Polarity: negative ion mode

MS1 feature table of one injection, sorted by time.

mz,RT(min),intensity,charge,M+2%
187.882,5.90,1.7e1,-,-
603.603,5.90,1.4e1,-,-
217.820,5.92,1.8e1,-,-
504.606,5.92,1.7e1,-,-
405.704,5.92,1.1e1,-,-
529.681,5.94,2.5e1,-,-
246.927,5.94,2.1e1,-,-
416.758,5.95,2.0e1,-,-
189.882,5.95,1.3e1,-,-
592.560,5.97,1.5e1,-,-
145.893,5.99,2.7e1,-,-
362.703,5.99,2.6e1,-,-
380.686,5.99,1.3e1,-,-
244.849,6.02,2.4e1,-,-
243.852,6.02,2.1e1,-,-
390.797,6.02,1.9e1,-,-
219.816,6.02,1.8e1,-,-
596.004,6.02,1.5e1,-,-
148.896,6.04,2.7e1,-,-
239.862,6.04,1.8e1,-,-
186.880,6.04,1.3e1,-,-
220.819,6.05,3.0e1,-,-
142.890,6.05,2.9e1,-,-
342.841,6.05,2.2e1,-,-
451.663,6.05,1.6e1,-,-
137.003,6.07,2.8e1,-,-
340.846,6.07,2.8e1,-,-
318.748,6.07,1.7e1,-,-
259.816,6.07,1.7e1,-,-
367.714,6.09,2.1e1,-,-
206.867,6.09,1.0e1,-,-
202.886,6.11,2.6e1,-,-
450.664,6.11,2.4e1,-,-
190.881,6.12,3.0e1,-,-
166.887,6.12,1.6e1,-,-
429.783,6.14,2.8e1,-,-
200.887,6.14,1.4e1,-,-
245.805,6.14,1.0e1,-,-
378.698,6.17,1.2e1,-,-
695.083,6.19,2.4e1,-,-
418.777,6.19,2.4e1,-,-
298.773,6.19,2.3e1,-,-
449.660,6.19,1.8e1,-,-
344.843,6.21,2.6e1,-,-
401.791,6.21,2.0e1,-,-
188.880,6.21,1.9e1,-,-
476.692,6.21,1.2e1,-,-
360.713,6.22,3.0e1,-,-
102.928,6.22,2.0e1,-,-
594.529,6.22,1.1e1,-,-
270.853,6.24,2.8e1,-,-
430.782,6.24,1.9e1,-,-
490.760,6.26,2.0e1,-,-
492.700,6.26,2.0e1,-,-
100.928,6.26,1.8e1,-,-
457.778,6.26,1.4e1,-,-
602.578,6.26,1.1e1,-,-
190.878,6.28,2.2e1,-,-
481.674,6.28,8.1e0,-,-
202.887,6.29,3.0e1,-,-
217.820,6.29,2.1e1,-,-
218.822,6.29,2.0e1,-,-
406.700,6.29,1.6e1,-,-
214.823,6.29,1.5e1,-,-
319.742,6.29,1.2e1,-,-
562.713,6.29,1.0e1,-,-
298.786,6.31,2.8e1,-,-
148.896,6.31,2.5e1,-,-
401.796,6.31,2.1e1,-,-
104.926,6.31,9.1e0,-,-
418.791,6.33,2.2e1,-,-
440.658,6.33,1.4e1,-,-
585.554,6.34,1.4e1,-,-
239.878,6.34,1.0e1,-,-
242.858,6.36,3.0e1,-,-
270.855,6.36,2.5e1,-,-
145.890,6.36,2.1e1,-,-
357.712,6.36,1.7e1,-,-
399.707,6.36,1.1e1,-,-
739.520,6.36,1.1e1,-,-
238.862,6.38,1.6e1,-,-
439.665,6.38,1.2e1,-,-
136.884,6.38,1.1e1,-,-
364.715,6.39,2.9e1,-,-
220.823,6.39,2.6e1,-,-
102.932,6.39,2.1e1,-,-
363.711,6.39,2.1e1,-,-
246.930,6.41,2.6e1,-,-
531.687,6.41,2.3e1,-,-
218.817,6.41,2.2e1,-,-
184.886,6.41,2.0e1,-,-
508.606,6.41,1.6e1,-,-
322.734,6.41,1.3e1,-,-
245.849,6.41,1.3e1,-,-
506.594,6.41,1.0e1,-,-
222.819,6.43,2.0e1,-,-
743.460,6.43,9.0e0,-,-
360.713,6.45,2.6e1,-,-
163.883,6.45,2.0e1,-,-
475.802,6.45,1.6e1,-,-
550.585,6.45,1.1e1,-,-
340.843,6.46,2.2e1,-,-
258.814,6.46,2.0e1,-,-
246.854,6.48,2.4e1,-,-
104.922,6.48,1.5e1,-,-
187.879,6.48,1.5e1,-,-
247.931,6.48,1.4e1,-,-
430.791,6.48,1.0e1,-,-
401.789,6.50,2.0e1,-,-
418.768,6.51,2.2e1,-,-
260.818,6.51,1.9e1,-,-
368.697,6.51,1.5e1,-,-
558.630,6.51,1.1e1,-,-
358.708,6.53,1.7e1,-,-
101.961,6.53,1.5e1,-,-
671.525,6.53,9.1e0,-,-
344.849,6.55,2.8e1,-,-
496.714,6.55,2.2e1,-,-
503.705,6.55,1.5e1,-,-
497.709,6.55,1.2e1,-,-
148.892,6.58,2.1e1,-,-
669.557,6.58,9.5e0,-,-
255.825,6.58,7.1e0,-,-
166.883,6.60,1.8e1,-,-
396.822,6.60,1.3e1,-,-
478.667,6.60,1.3e1,-,-
216.821,6.62,1.6e1,-,-
380.729,6.62,1.5e1,-,-
647.610,6.62,1.5e1,-,-
189.886,6.62,1.0e1,-,-
256.821,6.63,2.3e1,-,-
359.702,6.63,1.7e1,-,-
324.738,6.63,1.4e1,-,-
260.811,6.63,1.4e1,-,-
532.692,6.65,2.1e1,-,-
234.864,6.65,1.7e1,-,-
524.667,6.65,1.3e1,-,-
104.926,6.65,1.3e1,-,-
180.930,6.65,1.1e1,-,-
148.895,6.67,1.8e1,-,-
597.546,6.67,9.7e0,-,-
202.887,6.68,2.9e1,-,-
142.893,6.68,2.2e1,-,-
401.792,6.68,1.7e1,-,-
394.809,6.68,1.0e1,-,-
549.587,6.68,7.4e0,-,-
219.825,6.70,2.3e1,-,-
243.851,6.72,2.3e1,-,-
530.670,6.72,2.1e1,-,-
264.817,6.72,1.4e1,-,-
244.851,6.73,2.2e1,-,-
366.712,6.73,2.0e1,-,-
218.821,6.75,2.6e1,-,-
418.780,6.75,2.1e1,-,-
187.879,6.77,1.9e1,-,-
224.821,6.77,1.1e1,-,-
439.670,6.77,1.1e1,-,-
250.935,6.79,2.6e1,-,-
238.856,6.79,2.2e1,-,-
259.819,6.79,2.0e1,-,-
180.856,6.79,1.5e1,-,-
299.776,6.80,2.5e1,-,-
324.747,6.80,1.6e1,-,-
214.826,6.80,1.6e1,-,-
257.818,6.80,1.2e1,-,-
246.927,6.82,2.7e1,-,-
430.794,6.82,1.1e1,-,-
220.818,6.84,3.0e1,-,-
216.820,6.84,1.8e1,-,-
591.534,6.84,1.3e1,-,-
340.845,6.85,2.4e1,-,-
403.698,6.85,9.1e0,-,-
572.682,6.85,8.1e0,-,-
239.859,6.87,1.5e1,-,-
358.717,6.89,2.1e1,-,-
505.611,6.89,8.1e0,-,-
222.819,6.90,1.7e1,-,-
192.880,6.90,1.6e1,-,-
673.570,6.90,1.5e1,-,-
396.809,6.90,1.3e1,-,-
174.856,6.90,1.2e1,-,-
475.785,6.90,8.1e0,-,-
429.784,6.92,2.8e1,-,-
360.714,6.92,2.2e1,-,-
145.894,6.92,2.0e1,-,-
318.737,6.92,1.3e1,-,-
542.687,6.92,1.2e1,-,-
174.891,6.94,2.0e1,-,-
459.745,6.94,1.5e1,-,-
405.698,6.94,1.2e1,-,-
243.849,6.96,2.1e1,-,-
248.930,6.97,3.0e1,-,-
531.714,6.97,1.9e1,-,-
312.774,6.99,2.6e1,-,-
246.845,6.99,2.5e1,-,-
646.593,6.99,1.0e1,-,-
322.740,7.01,1.9e1,-,-
324.737,7.01,1.3e1,-,-
102.932,7.02,2.2e1,-,-
115.916,7.02,2.1e1,-,-
340.851,7.02,2.0e1,-,-
474.679,7.02,1.3e1,-,-
163.885,7.04,1.9e1,-,-
190.881,7.06,3.0e1,-,-
220.824,7.06,2.7e1,-,-
429.782,7.07,2.8e1,-,-
401.795,7.07,1.7e1,-,-
434.660,7.07,1.1e1,-,-
510.596,7.07,1.0e1,-,-
232.821,7.07,7.1e0,-,-
214.828,7.09,1.6e1,-,-
236.859,7.09,1.4e1,-,-
363.705,7.11,2.3e1,-,-
245.802,7.11,1.1e1,-,-
182.934,7.11,1.1e1,-,-
361.714,7.13,2.4e1,-,-
234.866,7.13,1.1e1,-,-
123.964,7.13,7.1e0,-,-
218.822,7.14,2.4e1,-,-
166.886,7.14,1.9e1,-,-
446.668,7.14,1.8e1,-,-
200.886,7.14,1.8e1,-,-
247.935,7.14,1.0e1,-,-
219.820,7.16,1.8e1,-,-
176.854,7.16,1.0e1,-,-
148.893,7.18,2.0e1,-,-
217.822,7.18,2.0e1,-,-
115.917,7.18,1.5e1,-,-
774.482,7.18,1.0e1,-,-
241.854,7.18,8.6e0,-,-
236.811,7.18,8.1e0,-,-
244.851,7.19,2.4e1,-,-
403.701,7.19,1.6e1,-,-
237.864,7.21,1.6e1,-,-
506.606,7.21,1.4e1,-,-
390.798,7.21,1.4e1,-,-
420.776,7.21,1.3e1,-,-
540.695,7.21,1.1e1,-,-
360.705,7.23,1.6e1,-,-
719.522,7.24,1.3e1,-,-
143.890,7.26,2.6e1,-,-
408.705,7.26,1.6e1,-,-
324.737,7.26,1.5e1,-,-
178.844,7.26,1.3e1,-,-
140.897,7.28,2.5e1,-,-
145.894,7.28,2.3e1,-,-
174.889,7.28,2.0e1,-,-
340.838,7.28,1.9e1,-,-
442.668,7.28,1.6e1,-,-
475.797,7.28,1.0e1,-,-
344.849,7.30,2.4e1,-,-
535.690,7.30,1.2e1,-,-
219.823,7.30,1.2e1,-,-
256.821,7.31,2.6e1,-,-
188.881,7.31,1.7e1,-,-
184.887,7.31,1.6e1,-,-
494.697,7.33,1.9e1,-,-
554.629,7.33,1.0e1,-,-
364.709,7.35,2.7e1,-,-
204.877,7.35,1.6e1,-,-
214.818,7.35,1.5e1,-,-
245.852,7.35,1.5e1,-,-
174.856,7.35,1.3e1,-,-
430.778,7.35,1.1e1,-,-
330.761,7.35,1.1e1,-,-
439.668,7.36,1.5e1,-,-
200.883,7.38,2.3e1,-,-
187.882,7.38,1.8e1,-,-
447.661,7.38,1.4e1,-,-
406.696,7.38,1.3e1,-,-
180.933,7.38,8.1e0,-,-
242.852,7.40,2.6e1,-,-
218.817,7.40,1.9e1,-,-
361.717,7.40,1.8e1,-,-
438.659,7.40,1.6e1,-,-
247.931,7.40,1.4e1,-,-
270.854,7.41,3.0e1,-,-
342.842,7.41,3.0e1,-,-
248.927,7.41,2.1e1,-,-
295.789,7.43,1.2e1,-,-
142.890,7.45,2.9e1,-,-
340.843,7.45,2.2e1,-,-
529.686,7.45,1.9e1,-,-
488.661,7.45,1.5e1,-,-
219.818,7.45,1.3e1,-,-
137.000,7.47,2.4e1,-,-
100.927,7.47,1.1e1,-,-
250.864,7.47,1.0e1,-,-
174.859,7.48,2.0e1,-,-
102.960,7.48,1.6e1,-,-
100.931,7.48,1.3e1,-,-
101.963,7.50,1.8e1,-,-
174.889,7.50,1.3e1,-,-
220.821,7.52,2.9e1,-,-
312.773,7.52,2.5e1,-,-
445.665,7.52,1.5e1,-,-
102.964,7.52,1.2e1,-,-
248.931,7.57,2.7e1,-,-
401.793,7.57,2.4e1,-,-
322.741,7.57,2.2e1,-,-
192.885,7.57,1.8e1,-,-
447.680,7.57,1.4e1,-,-
245.811,7.58,1.6e1,-,-
104.924,7.58,1.2e1,-,-
446.678,7.60,2.5e1,-,-
214.825,7.60,1.4e1,-,-
478.689,7.62,2.0e1,-,-
448.660,7.62,1.9e1,-,-
320.742,7.62,1.7e1,-,-
186.877,7.62,1.5e1,-,-
243.850,7.64,2.3e1,-,-
216.821,7.64,1.7e1,-,-
244.847,7.65,3.0e1,-,-
494.699,7.65,1.7e1,-,-
206.870,7.65,1.1e1,-,-
366.723,7.67,1.9e1,-,-
163.884,7.67,1.9e1,-,-
100.928,7.67,1.6e1,-,-
117.922,7.67,1.1e1,-,-
200.889,7.69,2.1e1,-,-
204.876,7.69,1.4e1,-,-
430.777,7.69,1.4e1,-,-
362.717,7.70,2.9e1,-,-
429.788,7.70,2.8e1,-,-
166.884,7.70,2.2e1,-,-
261.806,7.70,1.7e1,-,-
129.929,7.70,1.4e1,-,-
299.781,7.72,2.2e1,-,-
115.914,7.72,1.8e1,-,-
188.879,7.72,1.7e1,-,-
296.780,7.74,2.1e1,-,-
260.808,7.75,1.8e1,-,-
246.931,7.75,1.8e1,-,-
359.706,7.75,1.5e1,-,-
300.861,7.75,1.2e1,-,-
310.776,7.77,3.0e1,-,-
401.788,7.77,2.5e1,-,-
562.673,7.77,1.6e1,-,-
234.865,7.77,1.6e1,-,-
102.958,7.79,1.6e1,-,-
404.690,7.79,1.6e1,-,-
245.809,7.79,1.0e1,-,-
142.891,7.82,2.3e1,-,-
243.846,7.82,1.8e1,-,-
553.612,7.82,1.0e1,-,-
102.930,7.84,1.9e1,-,-
442.661,7.86,2.2e1,-,-
318.751,7.86,2.2e1,-,-
166.887,7.86,2.1e1,-,-
262.807,7.86,1.8e1,-,-
360.706,7.87,2.4e1,-,-
320.747,7.87,2.1e1,-,-
645.598,7.87,1.7e1,-,-
219.819,7.87,1.6e1,-,-
391.797,7.87,1.4e1,-,-
292.804,7.87,1.0e1,-,-
187.883,7.89,1.9e1,-,-
200.885,7.91,2.4e1,-,-
270.851,7.91,2.4e1,-,-
188.883,7.91,1.4e1,-,-
457.777,7.91,1.3e1,-,-
176.850,7.91,1.2e1,-,-
140.892,7.92,3.0e1,-,-
100.929,7.92,1.6e1,-,-
440.661,7.92,1.3e1,-,-
527.685,7.94,2.3e1,-,-
364.722,7.98,2.7e1,-,-
250.938,7.98,2.1e1,-,-
216.821,7.98,1.6e1,-,-
237.861,7.98,1.3e1,-,-
163.883,7.99,2.1e1,-,-
484.669,7.99,1.2e1,-,-
735.552,7.99,6.1e0,-,-
238.858,8.03,2.4e1,-,-
318.740,8.03,1.6e1,-,-
176.855,8.03,1.5e1,-,-
340.842,8.04,2.3e1,-,-
102.930,8.04,2.3e1,-,-
142.893,8.04,2.1e1,-,-
331.760,8.04,1.2e1,-,-
242.859,8.06,2.3e1,-,-
184.885,8.06,1.9e1,-,-
418.781,8.08,2.3e1,-,-
261.813,8.08,1.8e1,-,-
563.100,8.08,1.2e1,-,-
413.723,8.09,9.2e0,-,-
220.824,8.11,2.8e1,-,-
174.860,8.11,1.6e1,-,-
214.820,8.11,1.6e1,-,-
348.825,8.11,1.2e1,-,-
262.813,8.13,2.3e1,-,-
222.819,8.13,1.9e1,-,-
187.879,8.13,1.7e1,-,-
392.807,8.13,8.2e0,-,-
217.822,8.15,1.7e1,-,-
204.881,8.15,1.6e1,-,-
102.964,8.15,1.4e1,-,-
136.886,8.15,1.1e1,-,-
298.781,8.16,2.9e1,-,-
320.746,8.16,2.3e1,-,-
